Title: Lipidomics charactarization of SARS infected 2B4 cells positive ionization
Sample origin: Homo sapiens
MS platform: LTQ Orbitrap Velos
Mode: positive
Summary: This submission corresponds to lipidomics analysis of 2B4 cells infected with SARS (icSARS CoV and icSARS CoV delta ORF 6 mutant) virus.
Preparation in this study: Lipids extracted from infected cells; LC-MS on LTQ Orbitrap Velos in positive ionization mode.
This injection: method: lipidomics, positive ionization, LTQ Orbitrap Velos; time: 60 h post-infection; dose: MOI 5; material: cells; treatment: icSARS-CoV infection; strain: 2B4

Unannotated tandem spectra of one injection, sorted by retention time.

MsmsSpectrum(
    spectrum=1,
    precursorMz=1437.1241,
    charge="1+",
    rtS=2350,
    productMz=[705.625, 732.555, 746.608, 915.622],
    I=[65, 97, 10, 100]
)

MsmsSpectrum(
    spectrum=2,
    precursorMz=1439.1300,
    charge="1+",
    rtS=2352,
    productMz=[705.647, 706.621, 707.606, 720.739, 732.583, 733.577, 734.590, 746.673, 747.649, 748.656, 915.655, 916.642, 917.632, 1380.143],
    I=[38, 77, 44, 5, 61, 100, 52, 4, 10, 5, 30, 79, 66, 4]
)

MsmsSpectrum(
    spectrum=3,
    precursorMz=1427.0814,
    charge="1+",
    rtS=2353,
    productMz=[705.669, 706.663, 707.623, 719.884, 720.690, 721.588, 722.560, 734.610, 735.793, 736.732, 903.652, 904.635, 905.650, 1368.145],
    I=[40, 91, 36, 11, 76, 100, 47, 4, 8, 4, 31, 94, 75, 6]
)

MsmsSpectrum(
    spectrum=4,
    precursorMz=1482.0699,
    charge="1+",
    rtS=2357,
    productMz=[720.683, 721.611, 723.583, 732.776, 734.624, 736.649, 746.787, 748.592, 750.751, 759.547, 760.667, 761.655, 762.641, 766.772, 776.755, 959.691, 960.651, 1448.270],
    I=[81, 71, 35, 39, 27, 35, 34, 47, 34, 74, 100, 72, 44, 33, 57, 42, 29, 41]
)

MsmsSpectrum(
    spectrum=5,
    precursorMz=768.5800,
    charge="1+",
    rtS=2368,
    productMz=[184.019, 185.010, 625.553, 626.602, 627.529, 628.143, 709.464, 751.388],
    I=[53, 6, 9, 13, 100, 4, 9, 5]
)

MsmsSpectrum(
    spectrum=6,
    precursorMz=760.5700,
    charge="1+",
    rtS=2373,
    productMz=[184.044, 185.009, 186.025],
    I=[100, 29, 10]
)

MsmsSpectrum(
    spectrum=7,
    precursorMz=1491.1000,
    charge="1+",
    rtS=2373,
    productMz=[705.691, 706.587, 707.584, 732.561, 733.544, 746.546, 747.605, 758.582, 759.592, 772.698, 773.614, 784.609, 785.636, 786.582, 967.655, 968.644, 969.683, 1432.068],
    I=[13, 28, 19, 87, 84, 9, 13, 100, 98, 9, 9, 36, 68, 27, 9, 36, 32, 12]
)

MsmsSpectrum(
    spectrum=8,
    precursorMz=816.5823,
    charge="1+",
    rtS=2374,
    productMz=[184.028, 550.343, 631.571, 675.548],
    I=[100, 16, 12, 11]
)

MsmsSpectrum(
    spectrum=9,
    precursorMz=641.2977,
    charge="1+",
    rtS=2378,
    productMz=[249.246, 267.214, 339.949, 585.380, 624.171],
    I=[4, 62, 19, 4, 100]
)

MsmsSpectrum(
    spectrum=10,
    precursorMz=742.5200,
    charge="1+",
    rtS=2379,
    productMz=[184.012, 599.548, 600.564, 601.511],
    I=[15, 9, 14, 100]
)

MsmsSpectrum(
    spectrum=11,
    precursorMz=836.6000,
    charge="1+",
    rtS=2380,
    productMz=[184.001, 184.998, 651.526],
    I=[100, 21, 45]
)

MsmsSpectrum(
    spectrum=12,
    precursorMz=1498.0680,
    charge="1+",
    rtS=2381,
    productMz=[690.606, 705.690, 706.655, 707.632, 708.591, 732.599, 740.594, 758.692, 766.601, 790.647, 791.627, 792.680, 793.691, 808.674, 974.698, 975.630, 976.741, 1439.174],
    I=[32, 28, 60, 50, 25, 43, 46, 39, 100, 34, 81, 90, 48, 38, 24, 49, 38, 24]
)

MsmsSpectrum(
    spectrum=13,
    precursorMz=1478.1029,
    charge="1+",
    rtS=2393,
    productMz=[720.561, 732.571, 734.582, 746.586, 758.583, 760.702, 772.587, 903.622, 941.676, 1419.111],
    I=[85, 38, 13, 48, 100, 5, 14, 5, 5, 7]
)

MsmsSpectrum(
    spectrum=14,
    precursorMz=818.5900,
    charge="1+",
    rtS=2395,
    productMz=[183.989, 184.989, 186.011, 550.345, 551.314, 552.342, 633.597],
    I=[100, 19, 5, 5, 11, 5, 14]
)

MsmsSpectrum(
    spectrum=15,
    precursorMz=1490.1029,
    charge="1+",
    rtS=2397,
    productMz=[706.545, 732.546, 746.554, 758.558, 772.586, 784.588, 785.585, 915.620, 941.618, 967.647, 968.649, 1431.013],
    I=[13, 88, 12, 100, 13, 16, 7, 5, 6, 5, 5, 7]
)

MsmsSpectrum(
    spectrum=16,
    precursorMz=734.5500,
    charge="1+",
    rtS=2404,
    productMz=[184.018, 184.999, 186.011],
    I=[100, 29, 12]
)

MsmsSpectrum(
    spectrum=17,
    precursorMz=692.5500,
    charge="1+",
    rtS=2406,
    productMz=[184.024, 185.010, 186.005],
    I=[100, 24, 11]
)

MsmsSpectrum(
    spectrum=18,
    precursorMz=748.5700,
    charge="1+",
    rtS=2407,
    productMz=[184.037, 185.047, 186.040, 359.259, 364.254, 388.270, 390.275, 730.515],
    I=[100, 28, 12, 15, 6, 9, 59, 11]
)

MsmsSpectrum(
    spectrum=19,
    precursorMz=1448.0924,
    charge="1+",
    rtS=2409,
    productMz=[690.559, 704.661, 716.570, 732.660, 758.586, 772.604, 941.747, 1389.142],
    I=[78, 10, 9, 8, 100, 17, 8, 7]
)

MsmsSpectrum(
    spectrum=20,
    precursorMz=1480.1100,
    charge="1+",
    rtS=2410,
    productMz=[690.542, 704.600, 720.555, 721.565, 722.644, 732.630, 733.582, 734.571, 746.555, 747.599, 748.584, 758.640, 759.564, 760.595, 773.692, 790.596, 804.579, 1421.112],
    I=[77, 9, 27, 45, 23, 32, 53, 33, 36, 65, 39, 22, 48, 39, 10, 100, 12, 15]
)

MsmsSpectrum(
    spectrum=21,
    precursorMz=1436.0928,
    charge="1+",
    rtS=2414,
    productMz=[690.548, 691.184, 704.575, 716.575, 720.551, 746.582, 760.599, 873.636, 929.626, 1377.050],
    I=[82, 4, 13, 7, 6, 100, 15, 4, 9, 7]
)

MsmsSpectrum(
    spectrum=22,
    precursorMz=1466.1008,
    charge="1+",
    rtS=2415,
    productMz=[720.548, 732.566, 733.569, 734.572, 746.564, 759.558, 760.577, 903.602, 929.609, 1407.043],
    I=[90, 4, 8, 18, 100, 5, 17, 5, 6, 7]
)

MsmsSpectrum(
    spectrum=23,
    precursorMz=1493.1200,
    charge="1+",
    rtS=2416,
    productMz=[746.621, 747.590, 748.316, 760.627, 761.635, 929.648, 930.669, 1434.120],
    I=[100, 98, 4, 18, 16, 5, 6, 6]
)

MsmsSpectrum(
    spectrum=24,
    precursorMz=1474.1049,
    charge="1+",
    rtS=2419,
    productMz=[690.580, 704.716, 716.593, 730.666, 758.605, 784.632, 798.633, 967.760, 1415.158],
    I=[77, 9, 31, 4, 29, 100, 13, 8, 6]
)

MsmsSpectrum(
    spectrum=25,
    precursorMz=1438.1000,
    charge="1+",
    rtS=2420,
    productMz=[690.554, 691.544, 692.557, 705.586, 706.549, 717.687, 718.584, 720.591, 721.614, 732.565, 746.602, 747.580, 748.583, 760.563, 761.635, 916.610, 930.647, 1379.036],
    I=[45, 85, 75, 18, 36, 9, 12, 11, 9, 34, 80, 100, 64, 9, 17, 9, 9, 17]
)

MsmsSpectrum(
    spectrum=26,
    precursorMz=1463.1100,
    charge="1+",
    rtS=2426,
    productMz=[690.534, 691.560, 705.603, 716.572, 717.577, 730.618, 731.643, 746.593, 747.582, 758.579, 760.629, 761.688, 772.583, 773.604, 929.695, 930.734, 941.735, 1404.072],
    I=[31, 29, 16, 87, 87, 10, 15, 100, 79, 18, 15, 18, 36, 47, 15, 9, 18, 12]
)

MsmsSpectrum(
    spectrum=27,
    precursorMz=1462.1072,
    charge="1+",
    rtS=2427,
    productMz=[690.596, 704.656, 716.609, 730.630, 746.617, 760.618, 772.638, 786.633, 899.682, 929.681, 955.698, 1403.135],
    I=[34, 6, 100, 12, 99, 14, 44, 7, 4, 10, 5, 8]
)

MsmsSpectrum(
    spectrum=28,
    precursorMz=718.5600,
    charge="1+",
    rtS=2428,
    productMz=[184.018, 185.020, 577.528],
    I=[100, 11, 19]
)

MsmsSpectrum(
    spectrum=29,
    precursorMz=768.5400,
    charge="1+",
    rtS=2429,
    productMz=[184.034, 625.569, 626.600, 627.541, 628.215, 709.498],
    I=[11, 8, 14, 100, 5, 17]
)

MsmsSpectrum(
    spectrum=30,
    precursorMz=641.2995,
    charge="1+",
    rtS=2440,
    productMz=[267.177, 339.935, 585.412, 624.177],
    I=[66, 21, 21, 100]
)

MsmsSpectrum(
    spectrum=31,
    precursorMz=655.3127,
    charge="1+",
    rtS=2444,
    productMz=[263.243, 281.220, 339.971, 509.507, 599.340, 638.235],
    I=[5, 64, 20, 6, 6, 100]
)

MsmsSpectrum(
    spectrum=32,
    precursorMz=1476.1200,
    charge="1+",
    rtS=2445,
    productMz=[690.632, 691.622, 692.615, 706.657, 716.590, 717.625, 718.614, 732.681, 758.597, 759.655, 760.614, 772.651, 784.637, 785.689, 786.698, 798.669, 967.734, 1417.151],
    I=[6, 14, 100, 11, 8, 13, 33, 6, 24, 17, 11, 9, 88, 20, 12, 17, 12, 10]
)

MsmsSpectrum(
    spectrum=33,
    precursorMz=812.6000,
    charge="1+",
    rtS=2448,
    productMz=[184.000, 184.986, 185.988, 627.607, 753.494],
    I=[100, 21, 6, 10, 13]
)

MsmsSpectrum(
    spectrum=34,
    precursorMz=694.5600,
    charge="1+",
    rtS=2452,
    productMz=[184.012, 185.000, 186.002, 638.424],
    I=[100, 34, 15, 14]
)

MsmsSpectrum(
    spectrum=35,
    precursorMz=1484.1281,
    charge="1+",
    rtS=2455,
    productMz=[691.825, 692.575, 706.598, 716.573, 717.569, 718.577, 732.662, 766.571, 767.566, 768.606, 780.704, 792.605, 793.631, 794.678, 806.624, 875.639, 975.743, 1425.097],
    I=[5, 76, 9, 7, 12, 28, 4, 24, 12, 8, 4, 100, 8, 5, 14, 6, 8, 8]
)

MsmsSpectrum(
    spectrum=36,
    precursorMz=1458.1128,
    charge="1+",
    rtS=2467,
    productMz=[692.564, 706.578, 716.593, 742.570, 766.582, 767.591, 780.619, 875.623, 949.649, 1399.131],
    I=[100, 12, 4, 5, 82, 4, 14, 4, 10, 7]
)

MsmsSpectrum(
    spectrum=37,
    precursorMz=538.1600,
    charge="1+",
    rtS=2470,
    productMz=[281.045, 282.040, 283.044, 504.151, 505.107, 520.088, 521.135],
    I=[10, 7, 11, 10, 36, 35, 100]
)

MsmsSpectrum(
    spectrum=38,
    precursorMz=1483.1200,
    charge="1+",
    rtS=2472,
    productMz=[690.525, 691.552, 692.590, 716.570, 717.576, 730.612, 731.575, 766.573, 767.571, 780.604, 781.624, 792.627, 793.673, 899.649, 900.628, 949.755, 950.722, 1424.001],
    I=[7, 7, 7, 86, 76, 11, 11, 94, 100, 11, 13, 16, 15, 6, 7, 7, 7, 11]
)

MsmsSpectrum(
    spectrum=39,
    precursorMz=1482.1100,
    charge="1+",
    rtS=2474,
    productMz=[690.654, 692.636, 716.582, 730.595, 766.598, 780.610, 790.683, 792.625, 899.671, 949.640, 1423.181],
    I=[7, 4, 83, 12, 100, 13, 4, 15, 5, 7, 5]
)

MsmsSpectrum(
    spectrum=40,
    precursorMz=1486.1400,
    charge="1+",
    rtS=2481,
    productMz=[692.571, 693.617, 694.633, 718.626, 719.631, 720.607, 733.689, 766.598, 767.615, 768.616, 781.755, 782.651, 792.781, 793.637, 794.625, 807.651, 808.721, 1427.117],
    I=[45, 63, 35, 67, 100, 74, 11, 63, 69, 52, 14, 11, 37, 64, 51, 14, 10, 18]
)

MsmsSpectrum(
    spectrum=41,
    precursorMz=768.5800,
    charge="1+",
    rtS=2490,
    productMz=[184.026, 185.009, 186.000, 527.340, 627.536, 709.508],
    I=[100, 17, 5, 5, 13, 5]
)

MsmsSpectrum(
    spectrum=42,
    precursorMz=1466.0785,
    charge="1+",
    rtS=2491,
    productMz=[692.640, 693.594, 694.571, 706.609, 718.602, 719.593, 720.601, 732.643, 733.546, 734.559, 746.601, 747.579, 748.587, 760.709, 761.671, 773.611, 774.680, 1407.121],
    I=[32, 46, 23, 14, 73, 100, 86, 25, 37, 37, 66, 79, 45, 19, 16, 40, 28, 29]
)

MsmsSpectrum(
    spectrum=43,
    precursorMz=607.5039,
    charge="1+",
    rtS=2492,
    productMz=[279.242, 309.190, 495.280, 551.337, 589.508],
    I=[98, 5, 11, 100, 13]
)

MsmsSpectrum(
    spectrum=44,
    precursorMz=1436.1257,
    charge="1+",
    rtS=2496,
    productMz=[692.684, 716.651, 717.624, 718.623, 719.615, 720.599, 732.629, 744.612, 901.756, 1377.112],
    I=[8, 6, 7, 100, 14, 9, 15, 10, 9, 4]
)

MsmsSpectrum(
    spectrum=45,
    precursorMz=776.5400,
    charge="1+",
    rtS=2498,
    productMz=[385.291, 386.291, 387.291, 390.289, 391.287, 392.287, 591.583, 635.576, 758.593],
    I=[17, 34, 22, 68, 100, 53, 5, 10, 28]
)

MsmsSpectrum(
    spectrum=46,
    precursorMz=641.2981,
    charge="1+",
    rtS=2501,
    productMz=[267.229, 340.004, 585.441, 624.223],
    I=[55, 18, 42, 100]
)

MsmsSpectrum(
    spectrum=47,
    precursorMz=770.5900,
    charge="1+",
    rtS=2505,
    productMz=[184.002, 185.010, 185.997, 386.221, 505.229, 629.513, 647.525, 727.465, 728.094],
    I=[77, 18, 6, 6, 4, 22, 11, 100, 5]
)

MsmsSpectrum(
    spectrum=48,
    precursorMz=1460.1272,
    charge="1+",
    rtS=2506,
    productMz=[692.563, 693.620, 694.609, 706.525, 716.565, 717.646, 718.583, 732.598, 742.595, 743.588, 744.591, 756.594, 767.570, 768.608, 782.692, 901.675, 925.653, 1401.201],
    I=[41, 9, 5, 6, 18, 6, 100, 10, 71, 8, 31, 14, 7, 47, 8, 5, 7, 12]
)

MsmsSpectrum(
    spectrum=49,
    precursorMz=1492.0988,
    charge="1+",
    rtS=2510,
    productMz=[718.628, 719.606, 720.642, 732.581, 733.600, 734.604, 745.619, 746.603, 747.635, 748.683, 758.659, 759.628, 760.591, 772.561, 773.623, 774.630, 787.682, 1433.138],
    I=[70, 100, 66, 53, 30, 45, 16, 87, 25, 19, 49, 31, 63, 49, 96, 62, 15, 21]
)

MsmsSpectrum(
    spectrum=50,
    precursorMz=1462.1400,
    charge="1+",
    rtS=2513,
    productMz=[693.558, 694.587, 716.580, 718.589, 719.608, 720.593, 732.667, 742.653, 743.585, 744.607, 745.563, 746.662, 758.633, 768.745, 769.649, 770.586, 927.753, 1403.108],
    I=[14, 8, 13, 100, 34, 22, 15, 15, 25, 90, 7, 19, 18, 7, 14, 10, 9, 10]
)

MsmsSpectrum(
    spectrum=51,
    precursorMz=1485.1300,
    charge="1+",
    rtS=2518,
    productMz=[692.596, 693.623, 716.611, 717.628, 718.585, 719.685, 732.656, 742.620, 743.681, 766.656, 767.625, 768.620, 769.622, 780.647, 781.665, 792.655, 793.680, 1426.062],
    I=[26, 24, 47, 40, 100, 96, 12, 44, 44, 80, 78, 79, 92, 13, 14, 23, 22, 24]
)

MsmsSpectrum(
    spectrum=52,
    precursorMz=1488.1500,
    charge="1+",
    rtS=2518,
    productMz=[718.565, 719.591, 720.613, 732.672, 733.633, 734.617, 742.570, 744.604, 745.582, 746.585, 768.603, 769.616, 770.603, 772.694, 783.682, 784.707, 952.693, 1429.120],
    I=[55, 91, 53, 9, 11, 9, 23, 19, 8, 23, 61, 100, 65, 10, 17, 11, 8, 13]
)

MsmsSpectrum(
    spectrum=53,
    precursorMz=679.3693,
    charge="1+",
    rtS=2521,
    productMz=[305.304, 321.985, 323.295, 623.360, 662.271],
    I=[14, 30, 100, 15, 84]
)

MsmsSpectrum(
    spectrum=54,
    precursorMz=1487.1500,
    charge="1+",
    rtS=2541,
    productMz=[718.617, 719.604, 732.628, 733.650, 744.619, 745.740, 768.612, 769.628, 782.663, 783.697, 794.673, 795.741, 901.869, 902.797, 951.680, 952.727, 1428.089],
    I=[85, 74, 13, 13, 5, 6, 100, 99, 12, 13, 5, 6, 7, 5, 7, 10, 12]
)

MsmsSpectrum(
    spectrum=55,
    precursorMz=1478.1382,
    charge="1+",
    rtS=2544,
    productMz=[717.888, 718.607, 732.607, 734.584, 744.615, 760.621, 774.640, 901.669, 943.657, 1419.164],
    I=[4, 100, 11, 6, 10, 70, 14, 4, 10, 6]
)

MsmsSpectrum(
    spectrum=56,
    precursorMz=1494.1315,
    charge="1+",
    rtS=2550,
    productMz=[734.599, 735.349, 748.618, 760.617, 761.668, 774.621, 917.662, 943.704, 1435.108],
    I=[84, 4, 13, 100, 4, 15, 6, 5, 7]
)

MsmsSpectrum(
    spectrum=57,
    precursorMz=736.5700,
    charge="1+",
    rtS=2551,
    productMz=[184.040, 185.026, 186.046, 378.283],
    I=[100, 30, 12, 5]
)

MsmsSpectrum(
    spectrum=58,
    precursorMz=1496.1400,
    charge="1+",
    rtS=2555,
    productMz=[734.613, 735.619, 736.619, 748.653, 749.640, 750.701, 760.641, 761.613, 762.627, 774.593, 775.638, 776.622, 918.726, 919.718, 944.760, 945.708, 1437.041],
    I=[52, 86, 50, 6, 13, 8, 53, 100, 57, 7, 15, 9, 6, 5, 5, 4, 10]
)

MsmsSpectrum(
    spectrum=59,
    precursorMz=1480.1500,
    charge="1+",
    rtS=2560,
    productMz=[718.614, 719.639, 720.596, 733.643, 734.610, 735.554, 736.606, 744.678, 745.643, 746.684, 749.687, 760.643, 761.627, 762.614, 774.783, 775.734, 944.766, 1421.182],
    I=[63, 100, 57, 10, 27, 20, 12, 20, 41, 32, 8, 53, 69, 38, 7, 12, 11, 14]
)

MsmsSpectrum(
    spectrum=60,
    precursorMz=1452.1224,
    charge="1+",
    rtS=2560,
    productMz=[692.586, 706.634, 718.581, 732.630, 734.687, 748.593, 760.595, 774.577, 917.695, 1393.116],
    I=[34, 5, 100, 14, 67, 11, 34, 8, 9, 5]
)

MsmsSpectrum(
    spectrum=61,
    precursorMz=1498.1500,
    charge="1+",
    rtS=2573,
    productMz=[734.576, 735.607, 736.577, 737.601, 738.573, 749.696, 750.627, 751.660, 760.662, 761.636, 762.616, 763.622, 764.620, 775.634, 776.665, 777.724, 946.707, 1439.123],
    I=[26, 67, 82, 63, 19, 12, 18, 12, 20, 74, 100, 79, 32, 11, 13, 10, 7, 17]
)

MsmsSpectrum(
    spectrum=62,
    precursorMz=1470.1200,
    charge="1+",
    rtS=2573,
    productMz=[734.590, 735.604, 736.606, 748.654, 749.622, 750.602, 918.728, 919.723, 1411.174],
    I=[57, 100, 56, 8, 12, 8, 4, 5, 5]
)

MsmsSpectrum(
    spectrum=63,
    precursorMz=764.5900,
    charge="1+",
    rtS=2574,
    productMz=[183.995, 184.997, 186.021, 187.025, 623.487],
    I=[100, 51, 53, 14, 6]
)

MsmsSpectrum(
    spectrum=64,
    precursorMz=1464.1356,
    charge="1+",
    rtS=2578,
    productMz=[703.799, 704.596, 718.634, 730.672, 734.659, 760.613, 761.708, 774.620, 887.671, 943.675, 944.694, 1405.107],
    I=[10, 93, 16, 5, 7, 100, 12, 18, 6, 17, 16, 5]
)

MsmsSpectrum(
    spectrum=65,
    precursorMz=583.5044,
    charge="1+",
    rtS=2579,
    productMz=[201.101, 203.196, 261.235, 267.239, 269.191, 271.224, 277.304, 279.237, 285.178, 287.298, 425.430, 491.549, 509.569, 527.375, 547.517, 565.531],
    I=[6, 9, 5, 7, 19, 6, 8, 100, 13, 7, 6, 19, 8, 21, 6, 34]
)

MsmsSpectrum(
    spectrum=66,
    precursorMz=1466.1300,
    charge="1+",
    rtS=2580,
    productMz=[704.607, 705.607, 706.600, 720.710, 732.610, 734.654, 746.529, 760.616, 761.633, 762.698, 774.621, 775.732, 917.742, 918.699, 943.691, 944.760, 1407.103],
    I=[12, 23, 100, 11, 26, 26, 5, 100, 35, 16, 21, 6, 6, 7, 21, 16, 9]
)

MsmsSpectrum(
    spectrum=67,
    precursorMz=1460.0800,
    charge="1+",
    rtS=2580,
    productMz=[308.088, 535.532, 690.518, 692.751, 716.576, 718.653, 723.605, 730.698, 740.672, 742.739, 744.570, 770.678, 781.629, 782.601, 784.763, 883.024, 885.731, 951.869],
    I=[11, 11, 10, 25, 100, 70, 10, 28, 21, 20, 99, 39, 21, 16, 10, 11, 28, 8]
)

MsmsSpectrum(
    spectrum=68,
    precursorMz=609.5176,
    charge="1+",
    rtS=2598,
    productMz=[175.036, 199.079, 201.192, 267.133, 269.212, 277.312, 279.234, 281.222, 285.198, 287.304, 305.258, 311.225, 355.060, 517.463, 535.599, 553.459, 591.556, 592.450],
    I=[5, 5, 5, 5, 9, 4, 100, 4, 8, 7, 27, 6, 38, 6, 6, 9, 40, 6]
)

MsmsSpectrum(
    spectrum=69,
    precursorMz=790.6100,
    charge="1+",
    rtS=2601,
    productMz=[183.992, 184.984, 185.978, 186.983, 605.559, 649.540, 731.504],
    I=[100, 33, 31, 7, 14, 43, 27]
)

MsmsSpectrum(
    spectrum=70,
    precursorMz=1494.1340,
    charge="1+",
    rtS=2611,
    productMz=[734.603, 748.613, 760.632, 774.654, 917.710, 943.698, 1435.163],
    I=[90, 15, 100, 14, 5, 6, 6]
)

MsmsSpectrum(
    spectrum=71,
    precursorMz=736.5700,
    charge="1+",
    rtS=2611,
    productMz=[184.055, 185.044, 186.051],
    I=[100, 31, 14]
)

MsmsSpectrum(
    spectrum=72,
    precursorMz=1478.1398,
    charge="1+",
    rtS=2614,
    productMz=[692.543, 718.594, 732.586, 734.633, 744.628, 760.592, 761.632, 774.595, 786.635, 943.762, 1419.089],
    I=[8, 100, 11, 11, 15, 75, 6, 12, 6, 9, 7]
)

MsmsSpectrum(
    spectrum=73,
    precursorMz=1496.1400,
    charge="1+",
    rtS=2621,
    productMz=[734.603, 735.597, 736.598, 748.687, 749.610, 750.630, 760.626, 761.607, 762.600, 774.608, 775.703, 776.633, 918.735, 919.725, 944.670, 945.789, 1437.150],
    I=[60, 99, 54, 8, 13, 7, 58, 100, 60, 9, 17, 9, 5, 4, 8, 6, 12]
)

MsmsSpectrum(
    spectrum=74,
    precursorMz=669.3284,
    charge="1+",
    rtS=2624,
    productMz=[277.236, 295.249, 339.996, 652.274],
    I=[9, 89, 28, 100]
)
